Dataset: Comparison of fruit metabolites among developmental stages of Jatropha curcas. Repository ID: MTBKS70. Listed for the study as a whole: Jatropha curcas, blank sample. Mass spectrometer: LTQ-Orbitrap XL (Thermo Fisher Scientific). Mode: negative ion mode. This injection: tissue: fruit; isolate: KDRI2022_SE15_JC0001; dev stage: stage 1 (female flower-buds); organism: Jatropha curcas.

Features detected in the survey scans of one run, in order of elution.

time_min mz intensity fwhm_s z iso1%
40.47 1313.597 3.1e5 44 - -
40.50 960.556 1.0e6 12 1 56
40.50 279.232 3.0e5 12 1 17
40.50 832.380 2.7e5 32 - -
40.50 825.386 2.0e5 13 1 50
40.50 953.561 1.8e5 10 1 76
40.52 967.550 1.1e6 23 1 52
40.52 255.232 9.4e5 33 - -
40.58 327.217 2.4e5 18 1 18
40.61 1011.564 3.7e5 12 1 53
40.61 1314.601 1.8e5 39 - -
40.61 339.199 1.7e5 39 1 22
40.61 256.236 1.6e5 25 - -
40.63 1000.586 6.5e5 15 1 48
40.63 483.285 2.0e5 27 - -
40.63 865.416 1.7e5 15 1 69
40.69 307.191 7.7e5 12 1 18
40.77 861.534 4.8e5 17 1 56
40.80 862.414 1.1e6 10 1 43
40.80 415.269 6.2e5 12 1 19
40.80 733.274 5.9e5 10 1 29
40.80 549.282 5.6e5 12 1 29
40.80 513.305 3.9e5 10 1 20
40.80 277.216 3.8e5 12 1 17
40.80 1073.623 2.3e5 8 1 52
40.80 576.300 1.5e5 10 1 43
40.86 483.259 1.5e5 15 - -
40.91 494.968 2.0e5 15 - -
40.91 819.524 1.8e5 10 1 33
40.97 483.260 1.4e5 7 - -
41.11 327.217 1.5e5 13 - -
41.14 660.330 3.5e5 10 1 32
41.14 531.190 3.0e5 12 1 28
41.14 347.199 1.6e5 12 - -
41.17 577.252 1.5e5 10 - -
41.20 345.183 4.6e5 10 1 17
41.20 1098.541 1.4e5 12 1 52
41.25 699.379 1.1e6 12 1 38
41.25 309.206 1.6e5 43 - -
41.31 476.277 7.7e5 12 1 28
41.34 431.264 2.6e5 10 1 29
41.40 862.414 3.1e5 14 1 59
41.43 649.300 7.1e5 11 1 43
41.43 549.282 1.9e5 12 1 35
41.43 152.996 1.6e5 43 - -
41.43 733.274 1.6e5 14 1 36
41.46 431.243 3.9e5 16 1 26
41.55 291.196 1.3e6 11 1 17
41.55 562.313 3.9e5 16 - -
41.55 169.014 2.4e5 213 - -
41.55 337.201 2.4e5 12 1 22
41.55 761.352 1.7e5 11 1 45
41.55 583.399 1.5e5 7 - -
41.63 1449.790 3.0e5 330 - -
41.66 1147.690 2.1e5 211 - -
41.69 161.960 2.3e5 286 - -
41.75 294.215 5.1e5 12 - -
41.75 275.201 3.1e5 9 1 15
41.75 642.320 2.7e5 11 1 32
41.75 578.270 1.5e5 16 - -
41.75 833.356 1.4e5 65 - -
41.75 1322.647 1.4e5 119 1 48
41.78 649.300 5.7e5 12 1 38
41.78 339.217 2.0e5 11 - -
41.84 577.267 4.6e5 18 - -
41.84 431.242 3.9e5 18 1 29
41.93 339.199 2.6e5 35 1 23
42.02 642.320 1.9e5 10 - -
42.08 490.292 2.1e5 14 1 24
42.08 513.180 1.5e5 10 - -
42.16 595.270 2.0e5 18 - -
42.19 595.301 2.3e5 15 - -
42.22 1425.613 2.3e5 18 1 71
42.24 1191.582 5.6e5 12 1 62
42.38 309.206 1.1e6 20 1 23
42.38 291.196 7.1e5 12 1 25
42.44 485.274 6.4e5 12 1 26
42.53 474.261 1.1e6 21 1 25
42.53 520.266 1.6e5 16 - -
42.59 1448.787 3.3e5 331 - -
42.74 817.508 4.0e5 16 1 46
42.74 323.222 2.7e5 11 1 21
42.76 802.558 1.8e5 236 - -
42.91 553.267 1.8e5 18 1 30
43.00 485.274 7.6e5 11 1 22
43.00 406.267 2.2e5 11 - -
43.00 788.377 1.8e5 16 1 62
43.03 475.245 1.4e5 12 - -
43.06 878.409 1.4e5 14 1 48
43.09 304.112 3.6e5 879 - -
43.24 405.263 9.2e5 11 1 24
43.30 647.284 3.9e5 14 1 42
43.38 208.063 1.9e5 215 - -
43.38 1450.792 1.5e5 181 - -
43.41 864.430 3.3e5 12 1 39
43.41 551.297 1.7e5 12 1 30
43.41 735.290 1.4e5 12 1 35
43.44 291.196 3.3e5 14 1 19
43.85 504.308 7.7e5 18 1 26
43.85 927.514 1.7e5 21 1 47
